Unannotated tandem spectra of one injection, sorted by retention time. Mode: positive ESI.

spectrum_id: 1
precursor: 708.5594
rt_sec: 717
peaks:
- [226.952, 5]
- [236.147, 4]
- [383.138, 4]
- [430.919, 4]
- [439.202, 25]
- [440.211, 5]
- [446.350, 4]
- [472.355, 4]
- [495.266, 76]
- [496.111, 4]
- [496.266, 29]
- [497.271, 6]
- [551.326, 30]
- [552.329, 21]
- [553.335, 4]
- [607.387, 22]
- [608.395, 4]
- [663.454, 100]
- [664.455, 47]
- [665.465, 14]
- [666.463, 4]
- [704.459, 4]

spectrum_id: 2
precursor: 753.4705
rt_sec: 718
peaks:
- [94.064, 9]
- [158.964, 11]
- [226.951, 18]
- [227.948, 4]
- [249.936, 4]
- [337.834, 5]
- [663.463, 5]
- [685.435, 100]
- [686.439, 53]
- [687.443, 11]
- [688.055, 5]
- [688.448, 4]
- [689.951, 5]
- [693.384, 5]
- [695.350, 10]
- [709.382, 18]
- [709.581, 5]
- [710.387, 21]
- [711.385, 30]
- [712.370, 7]
- [749.527, 6]
- [751.502, 7]

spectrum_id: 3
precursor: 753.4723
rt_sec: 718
peaks:
- [94.065, 5]
- [189.044, 3]
- [201.185, 4]
- [226.950, 4]
- [251.090, 4]
- [443.347, 4]
- [512.388, 3]
- [526.685, 3]
- [582.857, 3]
- [584.357, 4]
- [685.357, 4]
- [685.442, 100]
- [686.442, 39]
- [687.439, 12]
- [687.510, 5]
- [688.436, 4]
- [709.384, 16]
- [710.387, 6]
- [711.381, 20]
- [712.373, 7]
- [712.460, 4]
- [751.475, 5]

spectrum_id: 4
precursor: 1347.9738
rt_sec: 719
peaks:
- [158.971, 2]
- [230.036, 1]
- [240.085, 1]
- [396.925, 2]
- [495.750, 2]
- [533.879, 1]
- [541.118, 2]
- [547.763, 2]
- [607.386, 1]
- [649.492, 1]
- [684.123, 1]
- [685.201, 2]
- [685.439, 100]
- [685.557, 1]
- [686.442, 54]
- [687.443, 14]
- [690.028, 1]
- [726.459, 2]
- [727.462, 2]
- [997.702, 2]
- [1115.356, 1]
- [1131.330, 2]

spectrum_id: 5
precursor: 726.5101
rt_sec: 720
peaks:
- [685.439, 100]
- [686.442, 47]
- [687.443, 11]
- [688.444, 2]

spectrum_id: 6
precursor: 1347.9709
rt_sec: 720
peaks:
- [226.957, 4]
- [430.909, 3]
- [461.922, 2]
- [498.908, 3]
- [532.228, 3]
- [547.817, 2]
- [619.886, 2]
- [634.874, 2]
- [649.524, 3]
- [683.850, 3]
- [685.323, 2]
- [685.436, 100]
- [685.605, 3]
- [686.440, 47]
- [687.443, 14]
- [687.884, 2]
- [688.435, 4]
- [746.842, 2]
- [833.643, 2]
- [974.838, 3]
- [1164.844, 2]
- [1344.148, 3]

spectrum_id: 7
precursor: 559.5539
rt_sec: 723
peaks:
- [135.043, 65]
- [159.011, 65]
- [216.990, 68]
- [248.216, 100]
- [267.045, 72]
- [352.990, 70]
- [354.018, 82]
- [355.003, 68]
- [363.033, 74]
- [425.253, 89]
- [431.026, 67]
- [516.656, 65]
- [519.560, 68]
- [540.699, 61]
- [553.744, 65]
- [556.602, 79]
- [557.575, 77]

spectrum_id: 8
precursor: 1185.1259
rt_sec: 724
peaks:
- [182.109, 10]
- [221.182, 9]
- [227.019, 26]
- [363.025, 9]
- [368.968, 11]
- [423.342, 8]
- [431.038, 9]
- [499.036, 11]
- [520.731, 8]
- [522.742, 100]
- [523.747, 17]
- [524.339, 9]
- [569.564, 9]
- [575.961, 8]
- [647.324, 8]
- [663.024, 9]
- [686.642, 11]
- [696.839, 8]
- [703.081, 10]
- [801.799, 9]
- [841.908, 14]
- [1066.213, 8]

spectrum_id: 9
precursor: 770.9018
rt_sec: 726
peaks:
- [108.111, 8]
- [118.877, 8]
- [147.160, 8]
- [159.009, 19]
- [227.015, 100]
- [228.019, 14]
- [289.296, 9]
- [295.019, 7]
- [363.024, 40]
- [420.355, 7]
- [431.030, 29]
- [431.098, 14]
- [499.039, 31]
- [500.034, 7]
- [567.043, 22]
- [627.616, 9]
- [635.056, 12]
- [636.086, 7]
- [705.604, 7]
- [732.582, 7]
- [769.040, 8]
- [769.147, 7]

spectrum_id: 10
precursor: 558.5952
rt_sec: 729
peaks:
- [158.967, 61]
- [167.074, 61]
- [177.118, 49]
- [216.920, 82]
- [226.950, 97]
- [261.144, 100]
- [284.909, 48]
- [316.222, 54]
- [332.238, 54]
- [354.883, 89]
- [416.501, 68]
- [420.877, 85]
- [426.124, 49]
- [439.158, 49]
- [440.306, 62]
- [445.146, 51]
- [524.353, 63]
- [549.995, 52]
- [552.916, 54]
- [555.346, 60]
- [555.497, 52]
- [556.840, 52]

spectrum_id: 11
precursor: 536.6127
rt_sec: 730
peaks:
- [132.989, 31]
- [139.063, 30]
- [149.096, 32]
- [150.096, 28]
- [180.110, 28]
- [207.102, 33]
- [209.074, 28]
- [221.114, 100]
- [226.952, 38]
- [256.268, 27]
- [263.165, 28]
- [265.957, 27]
- [278.217, 27]
- [280.309, 27]
- [284.293, 56]
- [407.172, 34]
- [466.898, 27]
- [492.556, 56]
- [533.327, 28]
- [533.368, 36]
- [533.828, 30]
- [534.565, 36]

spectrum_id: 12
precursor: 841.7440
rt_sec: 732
peaks:
- [158.966, 28]
- [226.951, 95]
- [291.192, 38]
- [294.942, 16]
- [362.927, 32]
- [430.916, 44]
- [466.552, 12]
- [498.909, 22]
- [566.888, 100]
- [567.902, 12]
- [585.450, 43]
- [586.436, 14]
- [587.466, 22]
- [634.877, 30]
- [635.886, 17]
- [702.484, 12]
- [702.860, 58]
- [703.868, 14]
- [770.844, 16]
- [839.481, 29]
- [839.569, 15]
- [839.699, 18]

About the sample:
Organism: Cyanobacteria
Acquired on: maXis
Study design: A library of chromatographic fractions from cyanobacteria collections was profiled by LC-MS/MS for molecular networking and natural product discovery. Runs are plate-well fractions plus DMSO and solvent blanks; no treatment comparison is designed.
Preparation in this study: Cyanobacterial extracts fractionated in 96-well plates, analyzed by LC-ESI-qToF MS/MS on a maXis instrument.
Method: LC-ESI-qToF MS/MS, maXis
Study: Cyanobacteria
MassIVE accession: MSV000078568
